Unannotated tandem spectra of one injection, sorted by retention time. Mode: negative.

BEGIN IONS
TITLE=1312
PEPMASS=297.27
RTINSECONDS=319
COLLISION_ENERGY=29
156.85 11
169.96 3
171.04 2
182.94 66
184.00 9
196.91 2
197.94 9
211.99 2
233.16 4
251.70 2
252.39 3
253.27 7
254.34 2
278.19 3
279.13 16
280.16 3
281.03 2
297.10 100
END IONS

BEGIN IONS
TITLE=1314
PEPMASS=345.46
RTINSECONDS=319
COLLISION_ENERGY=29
313.33 100
314.30 23
327.23 3
331.35 30
332.38 8
END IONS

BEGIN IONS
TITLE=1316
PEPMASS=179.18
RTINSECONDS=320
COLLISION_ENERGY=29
86.95 2
101.89 3
125.02 2
128.05 7
135.14 7
140.77 4
146.81 5
148.90 9
149.94 18
150.91 2
151.98 6
158.92 2
160.99 30
163.92 8
179.02 100
END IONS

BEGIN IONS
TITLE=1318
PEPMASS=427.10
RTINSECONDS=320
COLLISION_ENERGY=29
213.12 100
END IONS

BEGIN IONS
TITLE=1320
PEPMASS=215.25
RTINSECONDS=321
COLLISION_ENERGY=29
196.17 8
215.12 100
END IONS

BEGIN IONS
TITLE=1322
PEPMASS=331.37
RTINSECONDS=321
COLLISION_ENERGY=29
313.33 100
314.32 25
331.30 26
END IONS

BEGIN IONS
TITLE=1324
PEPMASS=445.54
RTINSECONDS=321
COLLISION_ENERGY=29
190.98 12
295.24 5
313.32 100
314.25 20
331.33 21
332.43 5
415.42 39
416.40 12
427.36 15
428.52 6
END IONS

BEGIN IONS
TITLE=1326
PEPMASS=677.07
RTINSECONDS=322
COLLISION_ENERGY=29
509.19 6
533.01 5
551.08 2
592.98 100
617.02 2
635.13 10
END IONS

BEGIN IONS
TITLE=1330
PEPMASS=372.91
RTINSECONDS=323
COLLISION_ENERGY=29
283.07 3
311.24 100
329.25 5
331.25 3
340.86 13
341.49 49
354.24 6
355.36 7
357.02 13
359.21 23
372.70 5
END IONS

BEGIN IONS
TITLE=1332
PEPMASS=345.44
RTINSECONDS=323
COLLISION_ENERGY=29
313.25 100
314.24 24
327.27 3
331.25 29
332.31 8
END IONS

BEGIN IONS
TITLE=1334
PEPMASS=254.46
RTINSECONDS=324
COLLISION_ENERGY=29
150.95 1
169.15 1
233.45 3
234.30 17
235.44 2
237.07 1
254.34 100
END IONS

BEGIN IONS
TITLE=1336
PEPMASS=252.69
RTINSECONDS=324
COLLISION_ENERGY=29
195.00 3
232.32 19
233.34 100
234.26 5
237.22 2
END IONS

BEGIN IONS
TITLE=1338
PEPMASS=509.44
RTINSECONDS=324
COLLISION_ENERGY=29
252.36 3
253.39 100
254.38 93
255.48 2
END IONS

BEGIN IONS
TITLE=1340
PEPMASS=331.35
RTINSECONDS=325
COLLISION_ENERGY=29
313.32 100
314.30 24
331.26 26
END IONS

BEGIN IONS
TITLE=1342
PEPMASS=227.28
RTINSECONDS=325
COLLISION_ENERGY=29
183.11 1
198.21 1
207.99 1
209.08 5
227.17 100
END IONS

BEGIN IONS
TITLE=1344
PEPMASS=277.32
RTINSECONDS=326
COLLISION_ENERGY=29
179.08 4
191.11 2
205.11 3
233.15 100
234.25 22
257.26 3
258.36 3
259.14 47
260.12 10
275.10 33
END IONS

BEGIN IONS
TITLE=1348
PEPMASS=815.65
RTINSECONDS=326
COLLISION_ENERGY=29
537.35 63
538.49 15
559.34 100
560.36 25
END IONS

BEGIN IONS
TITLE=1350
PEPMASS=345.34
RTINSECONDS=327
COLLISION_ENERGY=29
313.27 100
314.30 23
331.24 28
332.29 8
END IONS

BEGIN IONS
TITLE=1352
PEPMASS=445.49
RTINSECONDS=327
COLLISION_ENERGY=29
191.01 12
295.30 6
313.38 100
314.35 18
331.37 19
332.37 4
415.41 39
416.45 13
427.37 15
428.47 5
END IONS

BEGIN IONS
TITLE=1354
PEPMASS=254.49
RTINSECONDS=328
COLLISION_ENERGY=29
130.90 3
160.85 4
179.05 6
191.14 2
209.15 5
209.86 3
211.05 12
222.08 4
225.24 6
226.19 3
233.16 5
234.29 19
235.15 65
236.30 16
237.28 35
238.89 3
254.40 100
END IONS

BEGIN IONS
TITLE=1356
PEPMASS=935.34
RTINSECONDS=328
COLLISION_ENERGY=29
277.34 23
287.03 2
379.29 45
397.23 33
415.28 4
565.48 3
657.26 100
675.32 32
END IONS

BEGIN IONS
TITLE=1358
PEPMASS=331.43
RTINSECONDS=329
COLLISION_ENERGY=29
313.32 100
314.25 24
331.28 26
END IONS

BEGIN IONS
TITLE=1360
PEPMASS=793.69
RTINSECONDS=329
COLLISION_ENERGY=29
224.88 5
537.40 100
538.43 23
555.43 3
700.81 2
701.79 8
702.76 3
END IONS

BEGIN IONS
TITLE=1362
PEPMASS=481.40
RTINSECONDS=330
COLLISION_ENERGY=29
409.46 100
410.46 9
425.25 3
END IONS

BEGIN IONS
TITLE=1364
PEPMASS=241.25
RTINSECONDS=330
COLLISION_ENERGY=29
178.94 1
180.93 17
196.04 1
197.12 4
198.04 1
222.18 2
223.04 7
224.11 4
225.14 31
241.15 100
END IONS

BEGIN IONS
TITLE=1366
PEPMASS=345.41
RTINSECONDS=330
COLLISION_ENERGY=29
313.22 100
314.21 23
331.28 28
332.31 8
END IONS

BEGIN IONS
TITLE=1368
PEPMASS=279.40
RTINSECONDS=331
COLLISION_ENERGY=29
234.34 2
259.10 3
261.04 100
262.20 16
276.12 2
279.22 3
END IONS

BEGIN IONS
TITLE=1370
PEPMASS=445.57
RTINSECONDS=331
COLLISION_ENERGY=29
191.00 12
295.26 6
313.27 100
314.31 22
331.28 19
332.26 5
415.44 39
416.56 12
427.32 14
428.45 5
END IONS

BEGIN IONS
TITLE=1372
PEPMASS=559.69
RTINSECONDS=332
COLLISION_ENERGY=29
427.39 100
428.38 31
END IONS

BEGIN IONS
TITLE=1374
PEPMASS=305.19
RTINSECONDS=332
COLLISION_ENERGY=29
287.10 100
END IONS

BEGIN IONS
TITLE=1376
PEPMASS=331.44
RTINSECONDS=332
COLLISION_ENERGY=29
313.33 100
314.27 23
331.36 25
END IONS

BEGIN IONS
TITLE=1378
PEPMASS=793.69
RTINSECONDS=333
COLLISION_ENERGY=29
225.01 5
537.29 100
538.33 24
539.32 2
555.36 3
701.69 8
702.72 2
END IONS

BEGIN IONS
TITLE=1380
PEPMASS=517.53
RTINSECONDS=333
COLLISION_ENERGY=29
341.52 5
385.41 66
386.40 20
427.48 100
428.46 32
487.37 4
488.41 2
517.58 7
END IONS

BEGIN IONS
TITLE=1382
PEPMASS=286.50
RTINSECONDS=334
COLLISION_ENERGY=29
239.23 100
240.15 19
241.55 3
243.18 3
265.39 6
266.42 45
267.32 19
268.36 4
269.27 2
283.17 3
286.40 31
END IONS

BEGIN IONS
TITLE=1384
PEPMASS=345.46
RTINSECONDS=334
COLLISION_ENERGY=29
313.38 100
314.28 22
331.41 29
332.37 7
END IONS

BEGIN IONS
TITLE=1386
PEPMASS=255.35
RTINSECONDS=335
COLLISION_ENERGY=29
237.13 10
238.19 2
255.23 100
END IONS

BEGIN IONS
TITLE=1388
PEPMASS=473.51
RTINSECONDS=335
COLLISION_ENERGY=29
205.03 13
206.12 3
267.05 4
268.16 1
401.17 1
416.37 1
443.40 2
444.51 1
457.39 12
458.38 16
459.46 3
473.41 100
END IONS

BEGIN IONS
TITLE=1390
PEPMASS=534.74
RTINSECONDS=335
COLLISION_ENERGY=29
234.95 35
255.15 100
256.19 25
275.17 9
299.14 37
401.22 21
403.21 51
443.28 18
461.33 9
471.47 6
473.43 14
489.60 7
491.66 11
501.98 7
503.15 9
504.44 7
517.23 18
535.01 13
END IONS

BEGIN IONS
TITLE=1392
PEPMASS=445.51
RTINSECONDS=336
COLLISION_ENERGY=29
190.91 12
295.18 5
313.28 100
314.31 22
331.38 20
332.31 4
415.30 39
416.38 13
427.49 15
428.51 5
END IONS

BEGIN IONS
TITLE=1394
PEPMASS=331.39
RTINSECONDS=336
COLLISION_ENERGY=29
313.32 100
314.31 24
331.37 26
END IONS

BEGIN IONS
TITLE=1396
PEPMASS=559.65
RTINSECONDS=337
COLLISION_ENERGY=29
427.41 100
428.41 32
END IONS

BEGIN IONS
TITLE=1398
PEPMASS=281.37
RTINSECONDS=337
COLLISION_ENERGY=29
82.84 2
84.80 2
110.88 3
134.71 2
155.00 1
168.96 3
220.99 3
222.07 2
237.06 5
237.99 3
245.19 3
246.25 3
250.88 3
255.17 3
263.11 74
264.12 14
265.11 3
281.16 100
END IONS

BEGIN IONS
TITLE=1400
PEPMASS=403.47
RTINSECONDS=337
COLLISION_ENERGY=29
148.75 11
313.25 78
314.26 18
331.38 17
332.40 4
385.43 2
387.41 100
388.30 32
END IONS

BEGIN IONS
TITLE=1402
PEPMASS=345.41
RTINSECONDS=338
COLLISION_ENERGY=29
313.27 100
314.30 22
331.28 27
332.32 8
END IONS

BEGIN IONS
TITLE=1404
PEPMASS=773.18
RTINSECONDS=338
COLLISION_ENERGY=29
277.18 100
513.16 10
641.66 5
END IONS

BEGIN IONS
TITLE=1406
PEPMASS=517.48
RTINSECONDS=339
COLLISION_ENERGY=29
341.45 3
385.35 66
386.40 17
427.37 100
428.45 33
487.45 4
517.39 7
END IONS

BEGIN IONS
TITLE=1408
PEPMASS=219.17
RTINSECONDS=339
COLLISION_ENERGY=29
118.90 1
132.95 25
133.82 9
134.90 2
146.99 9
147.96 11
149.06 1
162.05 1
175.93 1
189.19 1
190.03 4
191.20 1
203.14 1
204.07 1
205.15 1
219.08 100
END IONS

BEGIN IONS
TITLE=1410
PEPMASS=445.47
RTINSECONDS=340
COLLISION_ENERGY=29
190.96 12
295.33 6
313.30 100
314.24 20
331.18 19
332.27 5
415.30 41
416.40 13
427.39 15
428.40 6
END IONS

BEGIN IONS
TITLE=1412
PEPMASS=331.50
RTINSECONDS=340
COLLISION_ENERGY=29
313.30 100
314.27 21
331.22 24
END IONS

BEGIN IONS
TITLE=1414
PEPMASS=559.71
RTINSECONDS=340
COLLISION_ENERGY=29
427.45 100
428.40 32
END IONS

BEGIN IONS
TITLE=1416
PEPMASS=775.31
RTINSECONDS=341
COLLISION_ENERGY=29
277.14 100
278.21 13
513.14 9
END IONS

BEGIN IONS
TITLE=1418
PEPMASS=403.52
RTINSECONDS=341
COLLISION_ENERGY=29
148.80 10
313.24 79
314.33 17
331.31 16
332.37 4
387.40 100
388.35 28
END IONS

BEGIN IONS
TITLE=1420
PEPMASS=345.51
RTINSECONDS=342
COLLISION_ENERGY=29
313.28 100
314.24 24
331.32 29
332.29 7
END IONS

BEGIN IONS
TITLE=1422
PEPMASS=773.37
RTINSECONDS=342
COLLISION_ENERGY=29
277.20 100
513.06 10
END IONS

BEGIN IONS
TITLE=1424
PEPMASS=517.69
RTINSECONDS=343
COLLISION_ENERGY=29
341.41 3
385.41 58
386.39 17
427.47 100
428.54 31
487.52 3
517.35 7
END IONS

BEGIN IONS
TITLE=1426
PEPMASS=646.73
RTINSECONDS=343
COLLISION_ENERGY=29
263.10 18
347.46 8
363.82 6
364.64 31
365.49 39
366.41 8
390.46 69
391.41 20
406.27 15
598.78 11
599.81 5
614.72 27
615.64 17
616.74 58
617.76 26
627.67 100
628.64 49
629.65 20
END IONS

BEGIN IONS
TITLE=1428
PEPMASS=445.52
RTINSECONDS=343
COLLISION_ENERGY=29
190.99 11
295.34 5
313.28 100
314.34 21
331.26 18
332.38 4
415.40 39
416.51 13
427.40 13
428.32 5
END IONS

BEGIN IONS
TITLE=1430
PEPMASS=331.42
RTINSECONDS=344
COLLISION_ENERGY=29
313.28 100
314.32 22
331.25 24
END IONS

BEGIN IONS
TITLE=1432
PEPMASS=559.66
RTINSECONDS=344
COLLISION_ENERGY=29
427.49 100
428.47 33
END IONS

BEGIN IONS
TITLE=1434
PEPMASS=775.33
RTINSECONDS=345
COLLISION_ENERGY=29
277.22 100
278.22 14
513.02 10
END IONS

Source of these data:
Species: Nicotiana tabacum
This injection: method: LC-MS negative ion mode, Thermo LTQ; strain: White Burley; material: leaf
Data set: M-CMV infected Nicotiana tabacum
